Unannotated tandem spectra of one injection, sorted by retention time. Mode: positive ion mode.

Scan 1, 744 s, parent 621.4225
Main peaks at m/z 74.097; 183.162.
Other peaks at m/z 185.159; 147.185; 223.065; 103.891; 517.457; 231.178; 66.915.

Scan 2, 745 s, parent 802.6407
Main peaks at m/z 74.097.
Other peaks at m/z 57.071; 303.325; 501.258; 267.932; 293.828.

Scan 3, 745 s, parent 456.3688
Main peaks at m/z 171.014; 197.066; 153.004.
Other peaks at m/z 155.019; 217.896; 217.871; 137.009; 303.318; 179.056; 74.097; 254.886.

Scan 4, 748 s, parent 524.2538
Main peaks at m/z 74.097; 331.131; 451.162.
Other peaks at m/z 395.100; 303.323; 387.190; 175.015; 433.152; 57.071; 377.091; 117.011; 231.077; 230.956; 298.365; 145.174; 498.886; 321.028.

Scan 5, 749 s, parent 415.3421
Main peaks at m/z 171.014; 155.019; 197.066.
Other peaks at m/z 153.003; 137.008; 194.030; 179.056.

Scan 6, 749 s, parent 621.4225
Main peaks at m/z 74.097; 183.162.
Other peaks at m/z 185.159; 147.186; 303.322; 123.023; 465.355; 546.006; 424.219.

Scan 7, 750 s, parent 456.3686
Main peaks at m/z 171.014; 197.066; 153.003; 155.019.
Other peaks at m/z 303.318; 179.056; 137.008; 181.072; 159.901; 194.030; 151.082; 291.961.

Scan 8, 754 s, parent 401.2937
Main peaks at m/z 74.097.
Other peaks at m/z 217.787; 183.162; 303.328; 147.185; 57.071; 211.838; 110.144.

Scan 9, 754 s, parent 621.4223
Main peaks at m/z 74.097; 183.162.
Other peaks at m/z 218.064; 185.159; 147.185; 339.132; 286.294; 66.082.

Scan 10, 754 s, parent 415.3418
Main peaks at m/z 171.014; 155.019; 153.004.
Other peaks at m/z 197.066; 137.009; 194.030; 179.055.

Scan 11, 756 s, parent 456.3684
Main peaks at m/z 171.014; 197.066; 153.004; 155.019.
Other peaks at m/z 303.339; 137.008; 179.055; 181.071; 74.097; 357.326; 277.336.

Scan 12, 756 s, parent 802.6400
Main peaks at m/z 74.097.
Other peaks at m/z 57.071; 303.334; 451.834; 782.050; 338.273; 98.055; 297.205.

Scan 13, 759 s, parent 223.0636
Main peaks at m/z 149.012; 131.002; 167.023; 56.966.
Other peaks at m/z 112.991; 91.058; 172.027; 164.920; 100.991.

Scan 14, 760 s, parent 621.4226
Main peaks at m/z 74.097; 183.162.
Other peaks at m/z 218.065; 185.159; 147.185; 303.319; 414.816; 252.231; 108.010.

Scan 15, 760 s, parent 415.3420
Main peaks at m/z 171.014; 155.019; 153.003; 197.066.
Other peaks at m/z 137.009; 179.055; 194.030; 181.071; 178.036.

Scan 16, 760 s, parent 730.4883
Main peaks at m/z 74.097; 183.162; 217.049.
Other peaks at m/z 185.160; 147.185; 303.334; 217.074; 292.228; 59.050.

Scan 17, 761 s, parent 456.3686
Main peaks at m/z 171.014; 197.066; 153.003; 155.019.
Other peaks at m/z 303.338; 137.008; 181.071; 433.347; 179.055; 278.274; 74.097; 69.020.

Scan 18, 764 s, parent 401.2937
Main peaks at m/z 74.097.
Other peaks at m/z 183.162; 218.185; 303.325; 136.094; 156.190; 141.113.

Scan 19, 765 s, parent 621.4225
Main peaks at m/z 74.097; 183.162.
Other peaks at m/z 218.064; 185.159; 147.186; 81.990; 333.804; 120.132; 54.032; 52.967.

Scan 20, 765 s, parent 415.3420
Main peaks at m/z 171.014; 155.019; 197.066.
Other peaks at m/z 153.003; 137.008; 179.055; 194.029.

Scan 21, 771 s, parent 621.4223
Main peaks at m/z 74.097; 183.162.
Other peaks at m/z 218.066; 147.186; 185.159; 95.016; 77.914; 311.298; 393.217; 335.048; 194.216.

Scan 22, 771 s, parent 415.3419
Main peaks at m/z 171.014; 155.019; 197.066.
Other peaks at m/z 153.003; 137.009; 194.030; 179.055.

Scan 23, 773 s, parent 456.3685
Main peaks at m/z 171.014; 197.066; 155.019.
Other peaks at m/z 153.003; 433.353; 179.055; 137.009; 391.305; 112.082; 224.232; 452.500; 87.118.

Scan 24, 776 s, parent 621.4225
Main peaks at m/z 74.097; 183.163.
Other peaks at m/z 185.160; 147.186; 222.838; 267.844; 142.818.

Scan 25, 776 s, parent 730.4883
Main peaks at m/z 74.097; 183.162; 218.054.
Other peaks at m/z 185.159; 147.186; 59.050; 172.167; 303.326; 209.963; 111.068.

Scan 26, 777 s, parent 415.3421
Main peaks at m/z 171.014; 155.019; 153.003; 197.066.
Other peaks at m/z 137.009; 194.030; 179.056; 181.071.

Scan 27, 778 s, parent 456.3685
Main peaks at m/z 171.014; 197.066; 155.019; 153.004.
Other peaks at m/z 137.008; 433.352; 179.056; 181.070; 224.238; 194.030; 210.197; 59.945; 235.818; 236.917; 88.928.

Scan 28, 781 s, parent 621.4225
Main peaks at m/z 74.097; 183.162.
Other peaks at m/z 185.159; 147.185; 303.332; 351.982; 462.982.

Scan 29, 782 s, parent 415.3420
Main peaks at m/z 171.014; 197.066; 155.019; 153.003.
Other peaks at m/z 137.009; 218.766; 194.030; 179.055; 181.071.

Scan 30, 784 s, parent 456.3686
Main peaks at m/z 171.014; 197.066; 155.019; 153.003.
Other peaks at m/z 137.008; 179.055; 194.029; 181.070; 220.082; 433.343; 184.003.

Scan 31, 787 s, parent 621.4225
Main peaks at m/z 74.097; 183.162.
Other peaks at m/z 185.158; 147.185; 217.751; 303.317; 260.795; 523.208; 482.261; 217.824.

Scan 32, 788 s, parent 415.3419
Main peaks at m/z 171.014; 155.019; 153.003.
Other peaks at m/z 197.066; 137.009; 194.030; 217.272; 217.246; 179.055; 181.071.

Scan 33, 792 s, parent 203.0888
Main peaks at m/z 171.055; 203.086.
Other peaks at m/z 170.803.

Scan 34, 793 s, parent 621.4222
Main peaks at m/z 74.097; 183.162.
Other peaks at m/z 185.159; 303.335; 147.186; 270.289.

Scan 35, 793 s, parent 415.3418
Main peaks at m/z 171.014; 155.019; 153.003.
Other peaks at m/z 197.066; 217.261; 137.008; 179.055; 194.030; 181.071.

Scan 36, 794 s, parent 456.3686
Main peaks at m/z 171.014; 197.066; 153.003; 155.019.
Other peaks at m/z 137.008; 179.056; 181.070; 383.677; 433.350.

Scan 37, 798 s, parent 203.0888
Main peaks at m/z 171.055; 203.086.
Other peaks at m/z 105.852.

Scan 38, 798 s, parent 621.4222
Main peaks at m/z 74.097; 183.162.
Other peaks at m/z 185.159; 147.185; 303.343; 303.307.

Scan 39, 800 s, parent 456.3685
Main peaks at m/z 171.014; 197.066; 153.003.
Other peaks at m/z 155.019; 214.760; 57.084; 59.019.

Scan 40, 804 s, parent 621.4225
Main peaks at m/z 74.097; 183.162; 217.795.
Other peaks at m/z 185.159; 147.185; 303.323; 78.955; 61.989; 376.285; 160.165; 63.938.

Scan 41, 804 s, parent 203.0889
Main peaks at m/z 171.055; 203.085.
Other peaks at m/z 185.131; 183.055.

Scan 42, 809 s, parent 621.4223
Main peaks at m/z 74.097; 183.162; 216.759.
Other peaks at m/z 185.159; 216.785; 147.185; 303.317; 160.147.

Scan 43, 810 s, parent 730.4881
Main peaks at m/z 74.097; 183.162.
Other peaks at m/z 185.159; 147.186; 303.324; 193.106; 77.941.

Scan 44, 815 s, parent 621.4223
Main peaks at m/z 74.097; 183.162.
Other peaks at m/z 185.159; 303.325; 124.910.

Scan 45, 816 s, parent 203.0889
Main peaks at m/z 171.055; 203.086.
Other peaks at m/z 124.688; 70.441; 96.230; 59.629; 73.213; 164.299.

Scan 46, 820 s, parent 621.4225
Main peaks at m/z 74.097; 183.162; 216.769.
Other peaks at m/z 303.319; 185.159; 147.185; 116.954.

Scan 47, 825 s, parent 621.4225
Main peaks at m/z 74.097; 183.162; 216.762.
Other peaks at m/z 185.159; 147.185; 303.329; 354.693; 490.868; 76.923.

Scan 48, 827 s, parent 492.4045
Main peaks at m/z 74.097.
Other peaks at m/z 57.070; 223.101; 303.311.

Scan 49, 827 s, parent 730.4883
Main peaks at m/z 74.097; 183.162.
Other peaks at m/z 185.159; 147.186; 237.233; 89.057; 228.856; 158.933; 280.244; 66.040.

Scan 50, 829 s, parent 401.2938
Main peaks at m/z 74.097.
Other peaks at m/z 218.190; 183.162; 303.324; 147.185.

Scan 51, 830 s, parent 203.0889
Main peaks at m/z 171.055; 203.087.
Other peaks at m/z 126.087.

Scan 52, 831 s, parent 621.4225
Main peaks at m/z 74.097; 183.162.
Other peaks at m/z 185.159; 147.185; 197.979.

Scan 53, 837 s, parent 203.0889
Main peaks at m/z 171.055; 203.085.
Other peaks at m/z 197.065; 101.123; 76.006.

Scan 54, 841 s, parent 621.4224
Main peaks at m/z 74.097; 183.162; 216.779.
Other peaks at m/z 185.159; 303.324; 147.185; 216.753; 486.908; 587.604.

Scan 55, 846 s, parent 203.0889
Main peaks at m/z 171.055; 203.086.
Other peaks at m/z 185.132; 183.861.

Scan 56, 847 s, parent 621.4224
Main peaks at m/z 74.097; 183.163.
Other peaks at m/z 216.756; 185.159; 216.781; 303.321; 147.186; 265.248; 398.795; 114.054; 193.201; 422.489; 584.983; 586.355; 55.083.

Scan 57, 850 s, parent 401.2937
Main peaks at m/z 74.097.
Other peaks at m/z 217.254; 183.162; 303.337; 102.113; 156.861; 100.015.

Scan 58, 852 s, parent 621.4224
Main peaks at m/z 74.097; 183.162; 216.767.
Other peaks at m/z 185.160; 147.186; 303.334; 297.881; 442.222; 127.875; 72.085.

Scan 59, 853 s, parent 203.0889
Main peaks at m/z 171.055; 203.087.
Other peaks at m/z 185.133; 139.923; 195.986; 127.982; 116.051.

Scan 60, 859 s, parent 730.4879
Main peaks at m/z 74.097; 183.162; 185.159.
Other peaks at m/z 217.035; 147.186; 217.062; 292.229; 303.345; 724.776; 672.119; 545.391; 410.180; 527.936; 123.850.

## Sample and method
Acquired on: Q Exactive HF
Preparation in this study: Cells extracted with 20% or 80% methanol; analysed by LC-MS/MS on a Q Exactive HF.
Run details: run type: medium control; medium: BG11; extract: 20% methanol
Data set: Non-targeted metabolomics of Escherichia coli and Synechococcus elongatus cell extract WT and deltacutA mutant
